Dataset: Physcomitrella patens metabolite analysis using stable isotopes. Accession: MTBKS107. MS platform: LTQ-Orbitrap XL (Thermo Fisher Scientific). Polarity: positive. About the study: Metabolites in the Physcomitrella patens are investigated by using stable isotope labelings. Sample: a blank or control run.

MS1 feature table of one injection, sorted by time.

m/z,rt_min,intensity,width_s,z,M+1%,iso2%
134.987,10.30,1.1e4,63,-,-,-
155.107,10.30,1.0e4,309,-,-,-
181.011,10.30,9.7e3,110,-,-,-
111.117,10.30,7.6e3,115,-,-,-
116.947,10.30,6.0e3,37,-,-,-
325.113,10.30,6.0e3,84,-,-,-
233.047,10.30,5.8e3,42,-,-,-
522.203,10.30,5.1e3,131,-,-,-
277.180,10.30,4.6e3,368,-,-,-
109.101,10.30,4.1e3,52,-,-,-
133.122,10.30,4.1e3,99,-,-,-
189.958,10.30,4.1e3,42,-,-,-
159.102,10.30,4.1e3,234,-,-,-
192.953,10.30,3.7e3,78,-,-,-
210.964,10.30,3.7e3,55,-,-,-
175.036,10.30,3.6e3,287,-,-,-
130.965,10.30,3.4e3,10,-,-,-
173.117,10.34,5.7e3,452,-,-,-
151.112,10.34,4.6e3,279,-,-,-
137.107,10.34,4.0e3,42,-,-,-
155.012,10.34,3.6e3,91,-,-,-
101.096,10.39,3.4e3,99,-,-,-
578.192,10.39,3.4e3,34,-,-,-
312.013,10.43,8.5e3,1020,-,-,-
198.545,10.43,4.9e3,29,-,-,-
155.143,10.48,1.0e4,624,-,-,-
252.011,10.48,5.6e3,282,-,-,-
283.983,10.48,5.5e3,133,-,-,-
234.985,10.48,4.7e3,34,-,-,-
189.958,10.48,3.7e3,23,-,-,-
124.097,10.61,3.6e3,36,-,-,-
219.538,10.65,5.1e3,44,-,-,-
337.884,10.65,3.7e3,229,-,-,-
578.063,10.65,3.4e3,36,3,71,-
209.024,10.74,1.1e4,399,-,-,-
182.988,10.74,6.2e3,26,-,-,-
198.544,10.78,4.5e3,50,-,-,-
232.985,10.78,3.8e3,65,-,-,-
150.044,10.82,4.3e3,188,-,-,-
308.900,10.82,3.7e3,193,-,-,-
182.982,10.82,3.4e3,42,-,-,-
213.185,10.87,3.6e3,81,-,-,-
195.993,10.91,1.6e4,50,-,-,-
200.972,10.91,1.3e4,138,-,-,-
163.123,10.91,3.5e3,26,-,-,-
329.005,10.91,3.3e3,298,-,-,-
578.203,11.39,3.5e3,29,-,-,-
189.958,11.48,3.6e3,60,-,-,-
176.922,11.48,3.3e3,18,-,-,-
237.959,11.52,7.3e3,259,-,-,-
166.011,11.52,3.4e3,37,-,-,-
217.162,11.61,6.4e3,141,-,-,-
232.975,11.61,6.3e3,18,-,-,-
182.982,11.61,6.2e3,26,-,-,-
195.091,11.61,4.1e3,24,-,-,-
195.084,11.61,3.5e3,24,-,-,-
232.998,11.69,3.5e3,167,-,-,-
198.538,11.74,4.1e3,29,-,-,-
356.119,11.82,4.7e3,52,-,-,-
177.039,11.87,3.8e3,44,-,-,-
339.092,11.87,3.3e3,44,-,-,-
267.268,11.96,3.3e3,251,-,-,-
347.298,12.22,3.4e3,180,-,-,-
271.227,12.26,5.3e3,572,-,-,-
198.530,12.26,4.9e3,21,-,-,-
255.030,12.30,5.5e3,271,-,-,-
182.981,12.35,5.0e3,18,-,-,-
232.975,12.35,4.8e3,31,-,-,-
141.956,12.35,4.5e3,47,-,-,-
192.979,12.39,5.1e3,65,-,-,-
232.984,12.39,4.7e3,23,-,-,-
163.042,12.48,8.4e3,29,-,-,-
232.976,12.52,7.7e3,31,-,-,-
198.527,12.52,4.1e3,18,-,-,-
132.102,12.61,8.2e3,16,-,-,-
194.118,12.61,4.7e3,49,-,-,-
112.018,12.61,4.1e3,68,-,-,-
172.977,12.65,8.7e3,666,-,-,-
260.975,12.69,1.6e4,389,-,-,-
167.055,12.69,7.9e3,285,-,-,-
198.523,12.69,4.7e3,36,-,-,-
393.291,12.69,4.6e3,131,-,-,-
578.227,12.69,3.4e3,70,-,-,-
141.961,12.74,7.5e3,34,-,-,-
195.091,12.74,4.9e3,34,-,-,-
232.976,12.83,5.2e3,29,-,-,-
116.053,12.87,1.1e4,151,-,-,-
276.970,12.91,5.2e3,295,-,-,-
321.012,12.96,1.0e4,237,1,28,-
132.102,13.04,5.7e3,18,-,-,-
110.522,13.08,3.6e3,13,-,-,-
237.019,13.13,9.1e3,332,-,-,-
274.007,13.13,6.8e3,217,-,-,-
141.952,13.13,3.4e3,47,-,-,-
206.022,13.22,4.1e3,311,-,-,-
178.028,13.30,1.3e4,464,-,-,-
182.988,13.30,6.0e3,39,-,-,-
109.022,13.30,4.1e3,31,-,-,-
141.961,13.30,3.7e3,16,-,-,-
419.182,13.30,3.6e3,65,-,-,-
